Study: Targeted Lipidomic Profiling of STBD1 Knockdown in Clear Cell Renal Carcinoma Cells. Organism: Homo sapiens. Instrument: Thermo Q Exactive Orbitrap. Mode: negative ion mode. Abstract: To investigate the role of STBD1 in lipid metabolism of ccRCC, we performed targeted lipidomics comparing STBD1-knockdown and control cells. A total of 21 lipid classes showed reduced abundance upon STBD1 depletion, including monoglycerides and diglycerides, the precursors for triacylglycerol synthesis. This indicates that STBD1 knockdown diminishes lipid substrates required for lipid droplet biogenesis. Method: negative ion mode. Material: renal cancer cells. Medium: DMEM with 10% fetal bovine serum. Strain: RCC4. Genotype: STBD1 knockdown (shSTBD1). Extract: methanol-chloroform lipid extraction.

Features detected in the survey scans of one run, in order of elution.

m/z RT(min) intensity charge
895.344 20.60 3.6e4 -
430.926 20.60 3.5e4 -
898.321 20.60 3.0e4 -
827.357 20.60 2.9e4 -
687.871 20.60 2.8e4 -
851.822 20.60 2.3e4 -
1002.777 20.63 1.2e5 -
1206.739 20.63 4.6e4 -
931.813 20.63 4.1e4 -
999.801 20.63 3.7e4 -
795.838 20.63 3.4e4 -
1033.792 20.63 3.1e4 -
992.749 20.63 2.8e4 -
1028.778 20.63 2.4e4 -
844.804 20.63 2.3e4 -
362.876 20.63 1.9e4 -
934.791 20.65 1.6e5 1
866.804 20.65 1.5e5 1
798.817 20.65 1.5e5 1
526.867 20.65 1.4e5 1
662.842 20.65 1.4e5 -
458.879 20.65 1.2e5 -
254.917 20.65 1.2e5 -
322.905 20.65 1.1e5 -
1070.766 20.65 6.2e4 -
924.762 20.65 3.7e4 -
788.788 20.65 3.7e4 -
829.832 20.65 3.7e4 -
761.843 20.65 3.6e4 -
950.768 20.65 3.6e4 -
693.856 20.65 3.6e4 -
727.849 20.65 3.5e4 -
1138.752 20.65 3.4e4 -
652.814 20.65 3.2e4 -
584.827 20.65 3.0e4 -
736.785 20.65 3.0e4 -
720.801 20.65 2.8e4 -
860.786 20.65 2.5e4 -
776.817 20.65 2.5e4 -
678.816 20.65 2.3e4 -
764.822 20.65 2.1e4 -
1086.738 20.65 2.1e4 -
688.841 20.65 2.0e4 -
610.829 20.65 2.0e4 -
837.821 20.65 1.8e4 -
532.824 20.65 1.6e4 -
825.818 20.65 1.4e4 -
637.838 20.65 1.3e4 -
594.855 20.68 1.6e5 1
730.830 20.68 1.5e5 1
390.892 20.68 9.4e4 -
668.799 20.68 4.4e4 -
882.776 20.68 3.9e4 -
1018.753 20.68 3.2e4 -
260.874 20.68 2.9e4 -
804.773 20.68 2.9e4 -
600.812 20.68 2.9e4 -
928.774 20.68 2.6e4 -
328.861 20.68 2.4e4 -
464.836 20.68 2.2e4 -
722.799 20.68 2.1e4 -
926.761 20.68 1.6e4 -
255.197 20.68 1.4e4 -
649.808 20.68 1.3e4 -
238.892 20.71 4.9e4 -
856.774 20.71 2.9e4 -
940.745 20.71 2.2e4 -
542.841 20.71 2.0e4 -
792.801 20.71 2.0e4 -
516.838 20.71 1.8e4 -
717.795 20.71 1.8e4 -
746.804 20.73 2.5e4 -
588.839 20.73 2.4e4 -
724.813 20.73 2.0e4 -
996.763 20.73 2.0e4 -
474.854 20.76 1.4e4 -
708.829 20.79 1.8e4 -
684.833 20.82 1.8e4 -
616.847 20.84 1.8e4 -
222.791 20.84 1.7e4 -
526.877 21.05 1.5e4 -
1365.975 21.62 1.2e4 -
272.232 21.63 1.3e4 -
257.819 21.76 1.6e5 -
255.822 21.76 1.4e5 -
219.845 21.76 1.3e5 -
221.842 21.76 1.1e5 -
239.949 21.76 8.6e4 -
225.897 21.76 8.4e4 -
394.891 21.76 6.4e4 -
346.872 21.76 6.0e4 -
206.972 21.76 5.2e4 -
265.851 21.76 4.8e4 -
348.870 21.76 3.7e4 -
326.904 21.76 3.4e4 -
267.848 21.76 2.8e4 -
214.783 21.76 2.6e4 -
367.907 21.76 2.3e4 -
384.862 21.76 2.2e4 -
320.886 21.76 1.8e4 -
216.780 21.76 1.7e4 -
212.785 21.76 1.5e4 -
456.862 21.76 1.5e4 -
232.931 21.76 1.4e4 -
275.880 21.76 1.3e4 -
1265.982 21.96 1.3e4 -
346.872 21.97 2.5e4 -
226.966 22.39 1.5e4 -
226.966 23.08 1.7e4 -
594.838 23.44 1.3e4 -
229.181 23.48 1.3e4 -
